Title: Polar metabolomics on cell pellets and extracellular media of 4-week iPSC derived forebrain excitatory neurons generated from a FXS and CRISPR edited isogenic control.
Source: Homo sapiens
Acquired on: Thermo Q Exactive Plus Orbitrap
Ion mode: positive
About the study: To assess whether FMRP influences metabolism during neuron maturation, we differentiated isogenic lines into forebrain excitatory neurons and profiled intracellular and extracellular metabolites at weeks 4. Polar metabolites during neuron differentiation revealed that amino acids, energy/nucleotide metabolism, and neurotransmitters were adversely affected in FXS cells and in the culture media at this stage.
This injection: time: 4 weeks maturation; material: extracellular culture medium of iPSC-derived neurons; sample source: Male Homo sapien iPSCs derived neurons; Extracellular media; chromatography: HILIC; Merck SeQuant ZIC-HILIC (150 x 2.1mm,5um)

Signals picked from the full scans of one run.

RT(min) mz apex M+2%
12.52 353.147 6.5e4 -
12.52 337.033 5.1e4 -
12.52 213.094 5.0e4 -
12.52 402.165 4.9e4 -
12.52 254.175 4.7e4 -
12.52 433.204 4.4e4 -
12.52 117.091 4.0e4 -
12.55 169.095 4.5e5 -
12.55 368.222 3.7e5 -
12.55 209.075 2.7e5 -
12.55 337.170 2.0e5 -
12.55 148.110 1.6e5 -
12.55 173.129 1.1e5 -
12.55 399.157 8.6e4 -
12.55 316.190 6.0e4 -
12.55 505.257 5.9e4 -
12.55 212.085 5.5e4 -
12.55 381.079 5.4e4 -
12.55 184.133 4.9e4 -
12.55 385.029 4.4e4 -
12.55 545.250 3.5e4 -
12.55 213.149 3.4e4 -
12.57 359.164 3.0e5 -
12.57 153.133 2.6e5 -
12.57 244.098 2.3e5 -
12.57 136.107 1.6e5 -
12.57 600.284 1.5e5 -
12.57 311.036 1.3e5 -
12.57 101.108 1.1e5 -
12.57 89.098 7.8e4 -
12.57 527.252 6.1e4 -
12.57 435.147 6.0e4 -
12.57 185.069 5.9e4 -
12.57 331.165 5.5e4 -
12.57 200.128 4.9e4 -
12.57 211.073 4.8e4 -
12.57 375.138 4.8e4 -
12.57 183.113 4.5e4 -
12.57 360.196 3.4e4 -
12.60 582.274 1.3e5 -
12.60 267.113 9.0e4 -
12.60 212.106 8.5e4 -
12.60 271.144 8.1e4 -
12.60 263.146 7.6e4 -
12.60 413.165 6.4e4 -
12.60 155.107 5.8e4 -
12.60 88.096 5.5e4 -
12.60 93.045 3.7e4 -
12.60 280.169 3.2e4 -
12.62 231.069 3.1e5 -
12.62 194.085 2.4e5 -
12.62 365.106 2.0e5 -
12.62 315.188 1.7e5 -
12.62 112.076 1.5e5 -
12.62 260.072 1.1e5 -
12.62 377.162 8.5e4 -
12.62 226.086 8.5e4 -
12.62 130.106 5.6e4 -
12.62 250.101 4.6e4 -
12.62 84.064 4.3e4 -
12.62 147.125 3.2e4 -
12.64 251.135 2.0e5 -
12.64 359.204 1.4e5 -
12.64 207.051 1.1e5 -
12.64 266.079 1.0e5 -
12.64 289.041 6.4e4 -
12.64 147.101 6.0e4 -
12.64 159.077 5.4e4 -
12.64 164.107 5.1e4 -
12.64 187.108 4.8e4 -
12.64 284.961 4.6e4 -
12.64 223.169 4.5e4 -
12.64 209.154 4.3e4 -
12.64 117.139 4.3e4 -
12.64 143.118 4.2e4 -
12.64 286.311 4.0e4 -
12.64 180.139 4.0e4 -
12.64 220.206 3.5e4 -
12.64 178.098 3.1e4 -
12.64 181.122 2.9e4 -
12.67 247.043 6.3e4 -
12.67 128.144 4.6e4 -
12.67 284.207 4.0e4 -
12.67 178.086 3.1e4 -
12.69 249.067 1.8e5 -
12.69 97.065 4.4e4 -
12.69 182.118 3.9e4 -
12.69 209.139 3.4e4 -
12.69 355.031 3.2e4 -
12.72 186.124 5.2e4 -
12.72 71.069 3.8e4 -
12.72 254.175 3.6e4 -
12.74 326.280 4.0e4 -
12.74 389.345 2.7e4 -
12.77 297.041 8.9e4 -
12.77 206.191 3.6e4 -
12.77 158.986 3.1e4 -
12.79 167.107 5.5e4 -
12.79 183.975 4.1e4 -
12.79 150.078 3.0e4 -
12.79 96.958 2.8e4 -
12.81 197.129 4.4e4 -
12.81 180.904 4.3e4 -
12.81 194.154 3.6e4 -
12.81 212.165 3.4e4 -
12.84 105.070 4.8e4 -
12.84 222.921 3.4e4 -
12.86 309.227 4.2e4 -
12.86 110.097 4.0e4 -
12.86 195.113 3.4e4 -
12.86 186.149 3.4e4 -
12.86 222.149 3.2e4 -
12.89 175.109 1.5e5 -
12.89 145.934 5.4e4 -
12.89 212.033 4.2e4 -
12.89 168.066 3.8e4 -
12.89 122.060 3.4e4 -
12.89 197.092 2.8e4 -
12.91 88.096 4.9e4 -
12.91 129.074 3.9e4 -
12.91 313.176 3.8e4 -
12.91 290.269 3.8e4 -
12.91 274.910 3.0e4 -
12.94 175.134 7.1e4 -
12.94 170.081 4.1e4 -
12.94 195.975 4.0e4 -
12.94 164.093 3.9e4 -
12.94 126.103 3.8e4 -
12.94 383.218 3.7e4 -
12.94 226.180 3.6e4 -
12.94 238.180 3.2e4 -
12.96 71.069 4.7e4 -
12.96 123.081 4.2e4 -
12.96 168.113 4.1e4 -
12.96 133.086 3.3e4 -
12.96 196.126 3.2e4 -
12.98 396.228 1.0e5 -
12.98 209.165 5.4e4 -
12.98 167.154 4.7e4 -
12.98 453.343 4.6e4 -
12.98 286.958 3.9e4 -
12.98 193.123 3.8e4 -
12.98 107.086 3.6e4 -
12.98 189.123 3.0e4 -
13.01 158.093 4.6e5 -
13.01 99.067 5.1e4 -
13.01 133.101 4.3e4 -
13.01 147.169 3.8e4 -
13.01 149.096 3.7e4 -
13.01 275.091 3.3e4 -
13.03 259.075 1.2e5 -
13.03 349.231 1.1e5 -
13.03 131.129 6.4e4 -
13.03 75.094 5.1e4 -
13.03 297.243 4.5e4 -
13.03 311.269 3.5e4 -
13.03 126.078 3.2e4 -
13.06 371.212 1.4e5 -
13.06 235.057 1.1e5 -
13.06 254.092 1.0e5 -
13.06 393.194 7.3e4 -
13.06 180.136 6.3e4 -
13.06 415.176 5.2e4 -
13.06 150.103 3.8e4 -
13.08 175.125 2.5e5 -
13.08 213.075 1.4e5 -
13.08 277.073 8.3e4 -
13.08 157.109 7.9e4 -
13.08 175.107 7.1e4 -
13.08 180.074 5.4e4 -
13.08 136.112 5.4e4 -
13.08 343.045 5.3e4 -
13.08 181.122 4.7e4 -
13.08 339.042 4.4e4 -
13.08 175.046 4.2e4 -
13.08 75.058 4.1e4 -
13.10 130.098 4.5e5 -
13.10 179.090 1.4e5 -
13.10 175.131 1.0e5 -
13.10 325.047 8.2e4 -
13.10 317.060 6.6e4 -
13.10 114.103 6.2e4 -
13.10 276.074 5.4e4 -
13.10 175.044 5.2e4 -
13.10 191.180 3.9e4 -
13.10 200.201 3.7e4 -
13.13 238.115 2.3e5 -
13.13 241.065 1.3e5 -
13.13 203.121 4.5e4 -
13.15 237.081 2.0e5 -
13.15 259.063 4.6e4 -
13.15 254.175 3.5e4 -
13.15 147.066 3.0e4 -
13.15 365.039 2.9e4 -
13.15 163.087 2.7e4 -
13.18 75.064 4.6e4 -
13.18 232.170 4.3e4 -
13.18 137.065 4.2e4 -
13.18 117.091 4.1e4 -
13.18 185.165 4.1e4 -
